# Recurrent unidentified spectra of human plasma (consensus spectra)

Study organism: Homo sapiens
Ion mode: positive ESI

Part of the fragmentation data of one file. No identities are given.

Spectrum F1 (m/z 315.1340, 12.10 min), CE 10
193.1385 2
214.9179 1
232.8903 1
232.9280 1
250.9011 2
268.9116 1
273.9541 1
274.9503 1
287.8850 1
315.1338 100

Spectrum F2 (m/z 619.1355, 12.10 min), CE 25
175.0330 20
176.0364 2
339.0724 1
395.0300 2
437.1129 4
461.1856 2
473.1071 2
489.0751 6
490.0807 2
507.0818 16
508.0867 1
525.0924 1
531.1545 12
532.1591 1
549.1655 54
550.1680 6
619.1346 100

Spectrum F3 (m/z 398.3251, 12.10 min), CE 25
100.1115 3
117.1380 1
209.1645 2
210.1485 1
227.1751 2
276.7275 3
277.2291 1
340.2592 2
340.7608 1
343.3066 1
389.3199 2
389.8212 1
398.3251 100

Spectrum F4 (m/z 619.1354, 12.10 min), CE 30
175.0334 37
176.0368 3
251.0924 3
269.1032 3
339.0398 2
339.0721 4
395.0298 19
401.0931 3
413.0403 6
415.1308 4
419.1022 4
437.1130 35
438.1173 3
439.1289 7
461.1855 11
489.0720 9
495.1913 2
503.1108 3
507.0821 49
508.0864 5
525.0923 5
531.1547 24
532.1584 3
549.1656 100
550.1686 12
619.1348 48

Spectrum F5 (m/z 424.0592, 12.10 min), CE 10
361.0118 2
377.0066 3
379.0221 2
382.9356 3
383.0322 7
401.0429 43
402.0466 4
419.0534 100
420.0570 9

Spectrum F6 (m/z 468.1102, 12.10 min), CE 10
388.1532 2
468.1100 100

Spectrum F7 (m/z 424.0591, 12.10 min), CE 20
175.0339 6
331.0741 4
361.0121 3
377.0066 3
379.0222 3
383.0325 8
401.0430 47
402.0464 5
419.0535 100
420.0569 9

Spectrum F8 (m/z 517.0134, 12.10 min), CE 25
84.0447 87
86.0967 74
101.0712 38
102.0552 32
129.1025 96
173.1286 46
181.0609 24
187.0715 19
199.0715 14
201.1236 22
203.0664 11
209.0559 16
218.1501 25
226.0824 100
242.1501 16
244.0929 22
252.0980 23
269.1246 23
274.1034 14
297.1194 38
298.1401 14
331.2340 17
349.1143 43
473.2564 12
473.9203 14
479.2601 11
482.1504 12
499.1781 12

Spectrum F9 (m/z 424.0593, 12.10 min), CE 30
70.0641 3
86.0959 3
175.0334 16
255.0143 3
270.9799 3
288.9903 24
289.0265 6
295.0531 5
307.0008 26
313.0630 39
314.0667 3
331.0737 100
332.0770 7
349.0842 17
354.0891 2
357.0534 7
358.9958 2
361.0112 3
373.0478 13
375.0638 5
377.0068 6
379.0218 2
383.0323 7
391.0585 17
401.0429 42
402.0464 4
419.0535 92
420.0576 9

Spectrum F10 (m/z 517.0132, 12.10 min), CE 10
226.0824 3
297.1193 2
412.1467 1
479.2596 2
499.1787 1
503.7512 1
508.0082 3
508.2571 6
508.5076 4
508.7572 1
512.5104 29
512.7613 33
513.0115 19
513.2621 8
513.5126 3
517.0130 100

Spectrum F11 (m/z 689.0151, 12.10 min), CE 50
70.0292 9
70.0655 15
84.0448 90
84.0812 100
86.0968 76
87.0556 11
101.0713 18
102.0553 31
110.0716 13
112.0872 8
129.1026 88
139.0505 8
141.0662 11
155.0818 8
157.0610 10
173.1287 23
181.0610 24
187.0716 13
199.0716 17
201.1236 15
207.1242 10
209.0560 9
218.1502 12
226.0825 29
235.1192 20
252.0981 22
349.1146 10
421.1831 8

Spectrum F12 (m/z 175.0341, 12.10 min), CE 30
56.9648 50
62.9817 50
70.0651 25
72.0808 100
74.9309 21
84.9597 28
91.0542 23
92.9001 37
92.9496 38
97.0076 21
105.0698 22
112.9762 21
118.0651 55
119.0855 20
122.0192 38
125.0025 24
128.1069 36
128.1433 27
130.0651 75
131.9743 25
132.0807 59
145.0887 16
146.0600 23
151.9365 29
153.0137 25
159.1045 18
169.0088 18
175.0341 19

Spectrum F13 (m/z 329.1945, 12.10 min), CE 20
72.0808 2
154.0863 4
171.1128 7
172.0968 4
184.1207 100
248.1541 6

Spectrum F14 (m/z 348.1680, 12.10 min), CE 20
275.1393 1
276.1323 1
284.1443 7
348.1679 100

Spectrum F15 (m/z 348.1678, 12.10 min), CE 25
153.1022 2
154.0861 1
171.1127 2
172.0967 1
220.1204 3
254.1099 2
275.1390 6
276.1322 4
284.1442 28
285.1470 1
339.1629 1
348.1679 100

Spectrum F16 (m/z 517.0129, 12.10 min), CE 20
84.0447 48
86.0967 24
101.0712 16
102.0551 19
129.1024 32
173.1287 13
181.0608 12
187.0715 12
201.1233 9
209.0559 10
226.0823 100
227.0862 9
244.0928 22
252.0981 10
269.1245 32
297.1195 51
323.1351 10
331.2338 11
349.1143 29
395.1196 13
412.1461 19
436.9083 17
473.2561 16
473.9196 20
479.2598 48
479.9284 16
482.1504 13
499.1776 17

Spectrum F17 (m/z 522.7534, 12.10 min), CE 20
84.0446 7
86.0967 65
88.0396 5
102.0552 66
110.0714 4
132.1021 100
133.1054 5
136.0759 7
203.0664 10
217.0820 3
243.1340 34
244.1376 3
245.0769 36
251.1503 10
261.1446 13
304.1768 5
314.0981 4
322.1874 22
323.1909 3
332.1088 16
358.1608 6
376.1714 5
383.6795 7
392.6851 4
419.2403 5
445.1943 4
448.2008 3
457.2060 5

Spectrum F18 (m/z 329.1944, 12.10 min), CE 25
72.0808 3
154.0862 6
171.1127 7
172.0968 4
184.1206 100
283.2631 2

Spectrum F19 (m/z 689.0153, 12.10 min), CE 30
84.0447 32
84.0811 19
86.0968 18
101.0712 7
102.0553 28
129.1025 100
173.1286 7
181.0609 10
199.0716 15
201.1236 10
209.0559 8
216.0981 8
218.1501 42
226.0824 57
242.1864 11
244.0930 29
252.0981 10
269.1247 15
274.1035 7
297.1195 29
331.2341 13
349.1146 12
412.1462 11
481.1672 12
499.1785 13
618.8387 7
654.3573 11
654.8582 7

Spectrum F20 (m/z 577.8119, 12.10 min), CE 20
70.0654 4
86.0967 12
141.1024 11
169.0973 23
170.1005 1
183.1494 1
185.1286 2
211.1445 2
239.1139 6
254.1867 1
282.1813 16
283.1848 2
303.1665 1
325.2234 3
353.2184 11
354.2214 2
385.2068 6
459.2668 3
482.2608 4
493.7667 2
512.2646 2
512.7628 1
542.2928 11
542.7943 5
558.3364 4
568.8066 2
569.2997 4
577.8114 100

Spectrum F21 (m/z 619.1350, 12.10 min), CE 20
175.0333 6
473.1059 1
485.0077 1
489.0776 5
490.0809 2
507.0811 2
531.1548 2
549.1655 9
550.1693 1
619.1345 100

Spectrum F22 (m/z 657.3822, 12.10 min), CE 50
82.0651 2
110.0600 3
126.0913 3
153.1022 17
154.0862 100
155.0894 4
171.1128 35
172.0967 42
196.1444 5
197.1284 3

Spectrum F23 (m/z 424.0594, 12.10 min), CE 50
56.9643 27
70.0647 17
130.9324 24
148.9431 26
158.9273 37
176.9379 100
194.9486 49
207.0537 22
214.9902 17
217.0057 52
235.0163 28
244.9642 26
245.0006 76
246.9435 23
259.0162 23
260.9957 19
261.0316 17
263.0112 38
264.9543 19
279.0059 17
283.0528 18
288.9903 58
289.0268 32
301.0633 40
303.0788 22
307.0010 47
313.0632 44
331.0739 68

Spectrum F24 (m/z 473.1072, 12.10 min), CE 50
62.9810 5
175.0335 100
176.0369 4
230.9912 5
249.0018 2
251.0925 6
269.1032 5
291.0852 3
299.0174 6

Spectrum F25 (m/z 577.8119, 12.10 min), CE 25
70.0654 37
86.0967 54
141.1024 59
157.1338 5
169.0974 100
170.1007 6
183.1493 19
185.1286 9
195.0878 6
211.1442 18
239.1141 17
240.1176 4
240.1343 4
254.1866 5
264.1710 3
282.1813 52
283.1850 6
325.2233 10
353.2183 26
354.2219 4
385.2070 7
459.2672 8
482.2609 7
542.2930 27
542.7944 13
558.3357 18
559.3381 4
577.8118 34

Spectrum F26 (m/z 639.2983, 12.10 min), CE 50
60.0448 36
69.0703 6
70.0654 5
75.0556 4
84.0447 7
84.0811 5
86.0968 100
87.0555 4
102.0552 13
110.0715 9
117.0660 6
120.0810 11
126.0551 22
128.1072 6
143.1181 18
144.0657 7
145.0609 10
153.0661 4
154.0500 19
171.0765 17
181.0609 8
189.0872 43
199.0714 8
217.0820 16
256.0928 5
257.1497 8
268.0931 4
286.1034 7

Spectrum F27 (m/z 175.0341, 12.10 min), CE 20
56.9645 2
62.9815 10
72.0806 6
74.9306 2
84.9595 4
87.0438 3
92.9494 7
110.9599 2
112.9760 8
113.9635 3
116.0017 2
118.0649 3
122.0191 6
125.0023 2
128.1069 3
130.0392 3
130.1224 2
131.9743 3
132.0806 4
133.9264 2
134.0124 3
143.1543 2
148.9770 3
150.9982 2
151.9368 9
153.0137 2
169.0087 3
175.0342 100

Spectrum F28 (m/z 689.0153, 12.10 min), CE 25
84.0448 26
84.0811 11
102.0553 36
129.1025 100
199.0716 15
216.0981 12
218.1502 35
226.0825 80
227.0667 10
244.0930 58
269.1247 24
297.1195 45
315.1302 13
331.2341 22
349.1144 11
412.1464 24
481.1675 22
499.1782 27
594.2520 10
618.8383 23
619.3398 14
654.3570 40
654.8582 27
677.3391 10
677.6714 10
683.0114 30
683.3444 33
683.6783 23

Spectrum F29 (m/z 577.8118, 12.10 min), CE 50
70.0654 100
71.0688 4
72.0811 7
84.0447 4
84.0811 5
86.0967 20
95.0857 2
110.0716 9
112.0872 3
115.0869 4
122.0714 2
129.1024 2
141.1024 23
157.1337 3
169.0973 13
183.1493 14
185.1285 3
187.1078 5
201.0870 4
211.1443 4
239.1503 6
245.0770 3
312.1302 2
316.1140 6
329.1568 2
428.2248 3
445.2516 7
558.3362 6

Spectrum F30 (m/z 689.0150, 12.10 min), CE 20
84.0447 4
102.0553 8
129.1024 21
218.1501 5
226.0824 18
244.0929 20
269.1245 5
297.1195 9
315.1299 6
331.2340 9
412.1461 6
481.1677 4
499.1780 6
518.7799 3
618.8382 7
619.3387 4
654.3570 11
654.8580 8
677.0077 4
677.3391 8
677.6728 7
678.0052 4
683.0113 85
683.3450 100
683.6786 64
684.0123 24
684.3457 3
689.0147 77

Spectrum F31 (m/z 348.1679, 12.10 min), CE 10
348.1680 100

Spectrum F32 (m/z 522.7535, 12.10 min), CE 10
86.0966 22
102.0552 9
132.1021 100
133.1053 5
243.1340 7
245.0767 6
261.1446 15
322.1873 14
332.1088 4
376.1715 6
392.6847 4
443.2084 4
445.1930 3
457.2059 52
457.7074 24
458.2091 5
463.2036 6
504.7427 2
513.7479 32
514.2493 16
514.7509 4
522.7532 88

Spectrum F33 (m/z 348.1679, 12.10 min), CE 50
55.0543 22
83.0492 18
101.0598 21
110.0600 9
111.0440 15
136.0757 10
153.1022 57
154.0862 100
168.0731 22
171.1127 40
172.0969 13
181.0809 26
184.0281 26
190.0862 71
196.1442 18
199.0916 15
202.1101 34
209.0596 15
211.0503 10
211.1154 61
212.1088 17
220.1206 76
227.0702 56
228.0545 18
229.0609 14
245.0810 17
295.1076 16
337.1069 18

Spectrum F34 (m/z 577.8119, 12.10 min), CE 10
385.2065 1
577.8115 100

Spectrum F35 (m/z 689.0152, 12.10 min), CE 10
683.0117 4
683.3456 4
683.6794 2
689.0150 100

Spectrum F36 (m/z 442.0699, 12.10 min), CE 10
175.0341 3
315.1801 4
383.0325 7
401.0431 42
402.0471 4
418.0213 2
419.0225 4
419.0535 100
419.1048 3
420.0575 9
436.0300 6
437.0274 18
437.0641 8
437.1133 30
438.0272 4
438.1175 3
442.0684 7

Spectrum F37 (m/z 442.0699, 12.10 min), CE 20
133.0854 3
165.0906 2
175.0338 13
252.9766 3
315.1800 3
322.9730 2
339.0724 2
383.0325 6
401.0430 42
402.0466 4
419.0535 100
420.0578 8
436.0285 3
437.0271 10
437.0643 9
437.1134 20
442.0688 3

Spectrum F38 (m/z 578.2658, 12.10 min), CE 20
89.0598 5
103.0391 14
133.0860 14
147.0652 5
169.0971 2
177.1122 10
191.0914 7
207.1227 2
221.1383 2
235.1176 7
279.1439 3
339.2014 5
367.1962 5
385.2067 100
386.2101 10
578.2654 10

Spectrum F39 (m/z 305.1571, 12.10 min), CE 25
175.0340 2
305.1570 100

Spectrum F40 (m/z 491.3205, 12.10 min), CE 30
72.0786 1
87.0419 1
175.0326 15
176.0360 1
255.0142 1
339.0713 1
381.0506 1
393.0538 1
419.0529 1
423.0247 1
451.0195 2
467.8384 1
491.3202 100

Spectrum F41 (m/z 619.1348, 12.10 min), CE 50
175.0335 39
251.0924 54
269.1031 51
282.9770 15
285.0682 11
300.9877 8
303.0786 17
307.0500 29
323.0448 6
325.0605 28
351.0040 12
351.0399 7
352.9826 11
353.1307 26
371.1412 43
377.0559 8
381.0501 10
391.0587 5
395.0299 30
395.0660 48
401.0929 7
413.0408 9
415.1314 14
419.1028 13
435.0970 9
437.1130 100
438.1165 9
465.0354 5

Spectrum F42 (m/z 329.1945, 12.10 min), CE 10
171.1129 2
184.1206 9
189.1234 2
247.8923 1
248.1540 4
256.1656 2
257.1592 12
264.8729 1
265.1708 3
265.9032 2
283.1751 2
287.8869 2
289.0110 1
311.1839 6
311.6849 2
320.1891 44
320.6906 12
321.1921 2
329.1943 100

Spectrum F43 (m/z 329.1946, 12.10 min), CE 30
72.0808 5
153.1021 2
154.0862 12
171.1128 9
172.0968 5
184.1206 100
283.2631 3

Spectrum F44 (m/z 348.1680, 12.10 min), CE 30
101.0597 3
111.0440 3
153.1021 9
154.0862 10
171.1127 10
172.0968 7
212.1088 3
220.1206 32
254.1097 9
266.1339 2
275.1390 33
276.1324 18
284.1443 99
285.1470 3
337.1072 3
339.1621 4
348.1679 100

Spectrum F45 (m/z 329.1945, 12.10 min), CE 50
55.0543 6
72.0809 9
82.0652 10
83.0492 4
90.0914 2
99.0679 9
100.0758 3
101.0598 4
110.0601 7
110.0965 3
111.0441 3
126.0913 5
153.1022 17
154.0862 100
155.0896 7
171.1127 14
172.0967 8
175.1153 5
184.1206 24
196.1444 37
197.1285 9
197.1478 3
214.1550 9
283.2630 4
323.2077 2

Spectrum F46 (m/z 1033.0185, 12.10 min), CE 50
70.0655 47
84.0448 84
84.0812 100
86.0968 79
101.0712 14
102.0554 32
110.0717 45
112.0873 20
115.0869 12
129.1026 68
141.0661 14
157.0611 12
166.0614 18
173.1286 26
181.0610 28
186.0876 11
187.0715 17
199.0715 25
201.1237 18
203.0665 13
207.1242 24
226.0824 46
235.1192 60
244.0929 14
252.0982 29
253.1661 12
269.1245 13
349.1147 13

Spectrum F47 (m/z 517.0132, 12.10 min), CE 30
84.0447 62
84.0810 18
86.0967 69
88.0396 7
101.0712 29
102.0552 22
129.1024 100
141.0661 9
173.1286 39
181.0609 16
187.0715 12
199.0714 9
201.1235 14
203.0664 9
209.0559 10
218.1500 26
226.0824 45
242.1501 8
242.1866 7
244.0929 9
252.0980 18
269.1246 9
274.1034 9
297.1194 14
298.1397 7
331.2341 9
349.1142 23
489.2438 7

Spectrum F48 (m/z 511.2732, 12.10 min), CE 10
86.0967 10
132.1018 4
351.1807 1
485.0540 1
485.2520 1
507.6704 2
507.8702 2
508.0702 2
508.2688 1
508.4679 1
511.2729 100

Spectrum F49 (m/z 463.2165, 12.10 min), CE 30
175.0337 1
292.1267 9
463.2165 100

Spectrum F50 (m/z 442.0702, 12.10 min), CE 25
84.0807 4
89.0596 3
110.0712 5
121.0645 2
133.0857 3
165.0908 2
175.0340 19
252.9770 3
304.9625 3
322.9737 2
331.0738 8
339.0734 2
383.0322 6
401.0430 42
402.0466 4
419.0534 100
420.0568 10
436.0290 2
437.0270 5
437.0636 7
437.1133 26
438.1169 3
442.0690 2

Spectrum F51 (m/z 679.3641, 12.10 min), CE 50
154.0863 19
193.0947 17
211.1053 8
235.1531 13
253.1632 25
265.1161 12
321.1426 26
339.1526 24
345.1898 12
363.2002 71
364.1839 12
381.2106 81
382.2129 7
405.2585 15
406.2417 5
407.1910 12
423.2692 75
424.2703 2
447.2592 7
491.2472 33
509.2596 8
533.3057 27
551.3162 100
552.3200 14
679.3646 43
